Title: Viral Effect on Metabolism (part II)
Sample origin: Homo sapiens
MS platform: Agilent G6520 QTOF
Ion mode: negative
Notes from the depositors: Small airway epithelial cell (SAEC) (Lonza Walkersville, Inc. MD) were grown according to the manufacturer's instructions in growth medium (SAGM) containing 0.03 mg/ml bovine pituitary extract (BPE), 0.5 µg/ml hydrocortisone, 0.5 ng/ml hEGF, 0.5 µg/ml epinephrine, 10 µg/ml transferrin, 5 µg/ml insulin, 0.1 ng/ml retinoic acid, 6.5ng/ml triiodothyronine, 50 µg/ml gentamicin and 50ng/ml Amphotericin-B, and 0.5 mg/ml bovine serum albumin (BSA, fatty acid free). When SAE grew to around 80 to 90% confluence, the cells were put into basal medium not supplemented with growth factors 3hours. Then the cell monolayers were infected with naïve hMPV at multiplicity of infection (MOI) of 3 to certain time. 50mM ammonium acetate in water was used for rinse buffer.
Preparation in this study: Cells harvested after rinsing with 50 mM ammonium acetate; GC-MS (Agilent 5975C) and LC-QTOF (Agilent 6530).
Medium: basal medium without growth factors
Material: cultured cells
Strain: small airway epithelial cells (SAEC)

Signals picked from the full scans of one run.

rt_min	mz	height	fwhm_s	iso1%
20.88	339.027	1.1e3	14	-
20.92	297.199	1.2e3	4	-
20.95	134.972	1.5e3	59	-
20.95	448.270	1.5e3	37	-
20.97	624.405	1.2e3	62	-
20.98	583.342	1.4e3	20	-
20.98	419.269	1.2e3	71	-
20.98	330.997	1.1e3	41	-
20.98	347.214	1.1e3	27	-
21.02	253.073	1.7e3	10	-
21.02	255.025	1.1e3	35	-
21.03	186.979	1.7e3	12	-
21.03	123.034	1.3e3	70	-
21.05	116.998	1.1e3	44	-
21.05	195.033	1.1e3	41	-
21.07	310.900	2.1e3	57	-
21.07	275.106	1.1e3	32	-
21.07	583.349	1.1e3	12	-
21.08	337.235	1.1e3	36	-
21.10	365.236	1.3e3	11	-
21.12	559.937	3.4e3	16	-
21.12	565.940	2.2e3	16	-
21.12	489.271	1.6e3	30	-
21.13	581.923	1.8e3	17	-
21.15	463.990	2.1e3	18	26
21.15	271.080	1.3e3	22	-
21.17	253.069	1.8e3	15	-
21.17	271.471	1.6e3	10	-
21.18	335.903	1.9e3	37	-
21.20	271.027	1.8e3	75	-
21.23	475.300	1.3e3	94	-
21.25	423.275	1.7e3	169	-
21.25	489.282	1.5e3	26	-
21.25	583.341	1.3e3	54	-
21.28	248.972	1.8e3	45	-
21.28	365.230	1.4e3	8	-
21.28	293.892	1.1e3	19	-
21.32	463.292	1.4e3	8	-
21.32	297.201	1.4e3	107	-
21.32	198.956	1.3e3	41	-
21.33	196.995	1.6e3	26	-
21.33	171.138	1.4e3	114	-
21.33	197.032	1.2e3	14	-
21.35	409.279	1.6e3	44	-
21.37	209.069	2.1e3	82	-
21.37	192.070	1.5e3	94	-
21.37	419.274	1.1e3	22	-
21.37	291.214	1.1e3	77	-
21.40	210.918	3.3e3	32	-
21.40	608.381	1.1e3	116	-
21.42	263.038	1.7e3	30	-
21.42	168.964	1.2e3	23	-
21.43	463.283	1.4e3	8	-
21.45	176.929	1.6e3	9	-
21.45	499.277	1.1e3	29	-
21.48	375.177	1.2e3	23	-
21.50	330.996	1.1e3	33	-
21.50	445.289	1.1e3	44	-
21.57	391.246	1.2e3	18	-
21.60	365.235	1.3e3	37	-
21.62	345.014	1.2e3	101	-
21.63	116.073	1.5e3	13	-
21.67	254.903	1.2e3	75	-
21.70	260.918	1.2e3	68	-
21.72	210.918	3.3e3	29	-
21.72	271.028	2.3e3	71	-
21.75	463.288	1.7e3	49	-
21.78	274.880	1.2e3	78	-
21.80	257.924	1.9e3	33	-
21.80	521.985	1.1e3	10	-
21.82	304.169	1.2e3	123	-
21.82	583.345	1.1e3	7	-
21.82	477.329	1.1e3	18	-
21.82	196.903	1.1e3	6	-
21.85	473.279	2.2e3	73	-
21.92	249.026	2.3e3	15	-
21.93	196.907	1.1e3	11	-
21.97	294.890	1.2e3	75	-
21.98	255.023	1.4e3	17	-
22.00	448.270	1.6e3	41	-
22.00	489.272	1.2e3	9	-
22.02	198.957	1.6e3	20	-
22.08	94.981	1.3e3	11	-
22.08	168.966	1.3e3	18	-
22.08	195.035	1.2e3	27	-
22.10	380.903	1.2e3	21	-
22.10	565.327	1.1e3	10	-
22.10	418.253	1.1e3	16	-
22.12	448.268	1.1e3	11	-
22.13	288.913	1.3e3	13	-
22.13	195.938	1.1e3	22	-
22.20	365.239	1.1e3	16	-
22.22	263.038	1.7e3	96	-
22.22	461.289	1.4e3	229	-
22.27	247.056	3.1e3	12	-
22.28	166.975	1.3e3	13	-
22.32	270.881	1.7e3	69	-
22.32	380.900	1.1e3	12	-
22.35	198.956	1.7e3	32	-
22.35	275.106	1.4e3	119	-
22.37	432.269	1.1e3	9	-
22.38	358.881	1.4e3	14	-
22.38	475.304	1.1e3	12	-
22.40	270.882	1.4e3	4	-
22.42	195.036	1.2e3	14	-
22.43	248.971	1.5e3	28	-
22.45	609.352	1.6e3	254	-
22.50	294.890	1.4e3	51	-
22.50	255.021	1.3e3	12	-
22.53	330.998	1.5e3	49	-
22.55	968.000	3.6e3	7	22
22.55	227.202	1.9e3	25	-
22.55	281.248	1.9e3	8	-
22.55	253.217	1.7e3	124	-
22.55	337.235	1.5e3	20	-
22.55	119.136	1.1e3	194	-
22.55	518.844	1.1e3	13	-
22.57	214.914	1.7e3	98	-
22.57	281.251	1.1e3	12	-
22.60	215.035	1.1e3	94	-
22.62	352.857	1.9e3	81	-
22.62	473.275	1.8e3	20	-
22.62	370.868	1.5e3	40	-
22.62	116.999	1.1e3	23	-
22.63	271.076	1.2e3	13	-
22.63	241.217	1.2e3	38	-
22.65	254.953	1.1e3	14	-
22.70	214.915	1.6e3	11	-
22.70	216.919	1.3e3	42	-
22.70	192.070	1.2e3	54	-
22.70	312.899	1.1e3	49	-
22.73	195.034	1.6e3	141	-
22.75	591.336	1.2e3	108	-
22.78	448.270	1.4e3	37	-
22.80	198.955	1.5e3	30	-
22.80	380.904	1.3e3	35	-
22.85	168.964	1.4e3	75	-
22.85	345.013	1.2e3	30	-
22.85	463.286	1.1e3	23	-
22.87	253.070	2.3e3	131	-
22.90	248.972	1.3e3	70	-
22.92	435.282	2.0e3	17	-
22.92	370.870	1.5e3	15	-
22.97	271.080	1.3e3	102	-
22.97	116.999	1.1e3	6	-
22.98	132.936	2.8e3	666	-
23.00	435.288	1.8e3	8	-
23.00	475.299	1.1e3	90	-
23.00	176.978	1.1e3	14	-
23.05	439.875	1.1e3	27	-
23.10	198.954	1.6e3	7	-
23.10	294.888	1.4e3	13	-
23.10	116.999	1.1e3	22	-
23.13	352.855	2.3e3	15	-
23.13	435.285	1.8e3	37	-
23.13	260.919	1.6e3	151	-
23.13	380.901	1.4e3	47	-
23.13	450.313	1.3e3	88	-
23.15	205.054	1.3e3	91	-
23.17	364.891	1.1e3	7	-
23.18	114.926	1.3e3	344	-
23.20	270.933	1.2e3	42	-
23.22	297.028	1.3e3	153	-
23.23	254.957	1.1e3	25	-
23.27	198.957	1.7e3	66	-
23.27	345.015	1.5e3	12	-
23.27	176.979	1.3e3	12	-
23.32	210.922	3.6e3	7	-
23.35	167.024	1.2e3	42	-
23.37	196.994	1.6e3	103	-
23.37	255.025	1.4e3	79	-
23.42	271.079	1.3e3	38	-
23.43	351.094	1.1e3	70	-
23.48	318.888	1.6e3	98	-
23.52	253.069	2.1e3	11	-
23.52	263.042	1.1e3	7	-
23.55	448.985	1.1e3	37	-
23.57	461.294	1.4e3	8	-
23.58	494.938	1.1e3	125	54
23.60	288.911	1.9e3	48	-
23.62	780.028	1.1e3	824	-
23.63	270.881	2.0e3	84	-
23.65	609.350	1.2e3	40	-
23.67	132.995	1.4e3	6	-
23.67	380.903	1.3e3	20	-
23.68	312.900	1.1e3	53	-
23.70	253.071	2.5e3	21	-
23.70	259.921	1.9e3	152	-
23.77	196.931	1.1e3	6	-
23.78	439.875	1.3e3	165	-
23.80	255.020	1.3e3	13	-
23.80	254.956	1.2e3	26	-
23.80	176.979	1.2e3	53	-
23.82	330.997	2.1e3	95	-
23.83	132.997	1.4e3	84	-
23.83	364.235	1.2e3	16	-
23.87	263.038	1.5e3	27	-
23.87	380.905	1.3e3	5	-
23.88	288.910	1.9e3	6	-
23.88	500.834	1.1e3	11	-
23.90	116.999	1.1e3	13	-
23.93	434.970	1.8e3	221	34
23.93	155.061	1.3e3	215	-
23.93	191.021	1.1e3	45	-
23.98	249.025	2.9e3	135	-
24.00	270.884	1.7e3	6	-
24.00	476.839	1.5e3	202	-
24.00	357.997	1.1e3	123	-
24.02	196.932	1.1e3	6	-
24.03	176.931	2.5e3	273	-
24.03	518.848	1.8e3	129	-
24.05	275.106	1.4e3	121	-
24.07	286.048	1.3e3	29	-
24.10	121.130	1.2e3	12	-
24.12	312.902	1.3e3	28	-
24.12	354.855	1.3e3	64	-
24.15	356.994	2.5e3	249	-
24.15	358.879	2.2e3	272	-
24.20	171.139	1.3e3	33	-
24.22	259.923	1.7e3	6	-
24.23	414.872	2.6e3	224	-
24.23	196.904	1.5e3	57	-
24.27	440.871	2.8e3	270	-
24.28	398.863	2.0e3	237	30
24.28	448.266	1.2e3	109	-
24.28	225.077	1.2e3	16	-
24.32	338.896	3.5e3	263	-
24.32	500.837	1.1e3	107	-
24.32	417.270	1.1e3	169	-
24.33	288.913	1.9e3	30	-
24.37	345.014	1.6e3	68	-
24.37	312.900	1.4e3	54	-
24.42	286.048	1.6e3	64	-
24.43	253.069	2.4e3	54	22
24.43	448.984	1.1e3	35	-
24.50	288.909	2.1e3	5	-
24.50	98.952	1.7e3	354	-
24.50	168.965	1.5e3	32	-
24.53	255.021	1.4e3	20	-
24.53	248.971	1.3e3	59	-
24.53	155.060	1.3e3	10	-
24.53	460.309	1.1e3	36	-
24.55	364.888	1.3e3	118	-
24.57	294.890	2.1e3	118	-
24.57	475.841	1.6e3	207	-
24.57	473.278	1.5e3	104	-
24.57	121.129	1.3e3	6	-
24.57	337.235	1.2e3	48	-
24.58	380.905	1.3e3	7	-
24.58	254.957	1.1e3	11	-
24.60	198.954	1.5e3	55	-
24.63	196.906	1.7e3	17	-
24.67	435.285	1.7e3	143	-
24.68	121.129	1.2e3	6	-
24.72	412.824	1.6e3	183	-
24.73	255.020	1.4e3	7	-
24.75	288.914	1.6e3	8	-
24.77	473.844	1.4e3	189	-
24.78	395.867	2.1e3	221	-
24.78	534.807	2.0e3	201	-
24.78	255.024	1.5e3	134	-
24.80	257.925	2.7e3	290	-
24.80	448.267	1.5e3	33	-
24.80	254.022	1.4e3	94	-
24.82	195.034	1.5e3	10	-
24.83	345.012	1.7e3	30	-
24.85	192.903	2.6e3	379	-
24.85	270.881	2.2e3	174	28
24.85	254.905	1.9e3	269	-
24.85	518.847	1.7e3	114	-
24.85	275.107	1.3e3	9	-
24.85	176.978	1.2e3	28	-
24.87	475.300	1.1e3	81	-
24.90	325.022	1.7e3	130	-
24.90	609.351	1.3e3	79	-
24.90	254.958	1.1e3	18	-
24.93	456.831	1.7e3	215	-
24.93	390.964	1.1e3	48	-
24.95	132.996	1.5e3	49	-
24.97	192.069	1.5e3	147	-
24.98	259.921	2.0e3	149	-
24.98	398.865	1.6e3	13	-
24.98	168.963	1.5e3	30	-
24.98	227.202	1.3e3	153	-
25.02	121.130	1.4e3	82	-
25.03	297.028	1.6e3	55	-
25.03	325.025	1.5e3	5	-
25.07	450.315	1.1e3	30	-
25.10	473.279	1.5e3	14	-
25.10	215.036	1.1e3	112	-
25.12	195.034	1.4e3	63	-
25.12	112.986	1.2e3	21	-
25.13	578.815	1.2e3	214	-
25.13	171.138	1.1e3	39	-
25.15	196.998	1.7e3	9	-
25.17	249.028	2.8e3	12	-
25.17	248.972	1.4e3	37	-
25.22	476.334	1.5e3	40	-
25.22	448.267	1.2e3	43	-
25.27	274.881	2.8e3	224	-
25.27	423.274	1.5e3	75	-
25.27	473.276	1.3e3	8	-
25.30	132.998	1.2e3	15	-
25.30	390.963	1.1e3	26	-
25.33	311.901	1.5e3	166	-
25.33	448.986	1.3e3	80	-
25.35	318.887	1.6e3	171	-
25.35	254.956	1.2e3	9	-
25.37	288.911	2.3e3	127	-
25.37	176.979	1.1e3	24	-
25.38	286.051	1.4e3	8	-
25.38	275.104	1.3e3	14	-
25.40	196.904	1.6e3	11	-
25.42	167.025	1.1e3	130	-
25.43	286.048	1.5e3	37	-
25.47	397.863	2.6e3	222	-
25.47	254.021	1.3e3	19	-
25.47	473.278	1.3e3	13	-
25.48	275.107	1.4e3	15	-
25.50	196.994	2.0e3	113	-
25.53	270.883	1.5e3	7	-
25.55	307.017	1.1e3	17	-
25.57	132.997	1.3e3	15	-
25.58	364.890	1.4e3	39	-
25.58	195.038	1.3e3	8	-
25.62	133.000	1.3e3	9	-
25.67	609.357	1.2e3	10	-
25.67	176.978	1.1e3	17	-
25.68	216.922	1.1e3	18	-
25.70	176.929	2.5e3	10	-
25.70	260.919	1.5e3	74	-
25.73	271.079	1.7e3	115	-
25.75	473.283	1.3e3	14	-
25.80	325.020	1.9e3	68	-
25.80	430.837	1.3e3	8	-
25.82	352.857	3.0e3	210	-
25.82	198.956	1.4e3	63	-
25.83	370.868	2.9e3	202	-
25.83	294.890	2.6e3	116	-
25.83	432.262	1.2e3	9	-
25.83	473.275	1.2e3	9	-
25.83	270.934	1.1e3	22	-
25.87	271.078	1.5e3	23	-
25.87	114.926	1.2e3	50	-
25.90	351.095	1.1e3	93	-
25.90	234.048	1.1e3	98	-
25.92	134.972	2.0e3	311	-
25.93	260.918	1.3e3	15	-
25.97	215.036	1.1e3	51	-
25.98	262.075	1.1e3	77	-
26.00	196.906	1.6e3	12	-
26.00	390.965	1.3e3	64	-
26.03	430.834	1.1e3	146	-
26.05	325.024	1.6e3	9	-
26.07	253.067	2.7e3	15	-
26.07	354.854	1.2e3	66	-
26.07	423.276	1.2e3	31	-
26.07	207.200	1.1e3	214	-
26.10	176.930	2.4e3	42	-
26.10	198.958	1.4e3	52	-
26.10	176.978	1.3e3	9	-
26.12	249.024	2.7e3	42	-
26.12	216.918	1.1e3	50	-
26.18	214.914	2.6e3	235	-
26.22	380.903	1.5e3	130	-
26.22	196.902	1.3e3	8	-
26.23	255.024	1.2e3	6	-
26.25	325.024	1.8e3	13	-
26.25	116.072	1.1e3	8	-
26.27	261.057	1.1e3	50	-
26.28	196.905	1.8e3	14	-
26.28	121.129	1.2e3	37	-
26.28	473.844	1.1e3	16	-
26.30	293.891	3.2e3	188	-
26.30	260.920	1.4e3	58	-
26.32	364.886	1.3e3	16	-
26.32	270.934	1.1e3	38	-
26.33	297.029	1.3e3	52	-
26.33	255.021	1.3e3	4	-
26.35	263.038	1.8e3	140	-
26.37	423.277	1.1e3	6	-
26.38	210.921	3.2e3	11	-
26.42	364.890	1.2e3	18	-
26.45	215.036	1.1e3	30	-
26.50	307.014	1.6e3	32	-
26.50	271.081	1.5e3	20	-
26.50	254.022	1.5e3	48	-
26.52	195.034	1.3e3	44	-
26.52	263.044	1.3e3	16	-
26.55	781.474	1.5e3	8	-
26.55	783.440	1.2e3	73	60
26.57	210.917	3.4e3	26	-
26.57	345.013	2.4e3	132	-
26.57	168.964	1.6e3	113	-
26.58	312.987	3.5e3	379	27
26.58	781.470	1.2e3	78	-
26.60	261.127	1.2e3	11	-
26.61	327.016	1.4e3	24	-
26.61	263.040	1.2e3	9	-
26.63	757.421	1.2e3	16	-
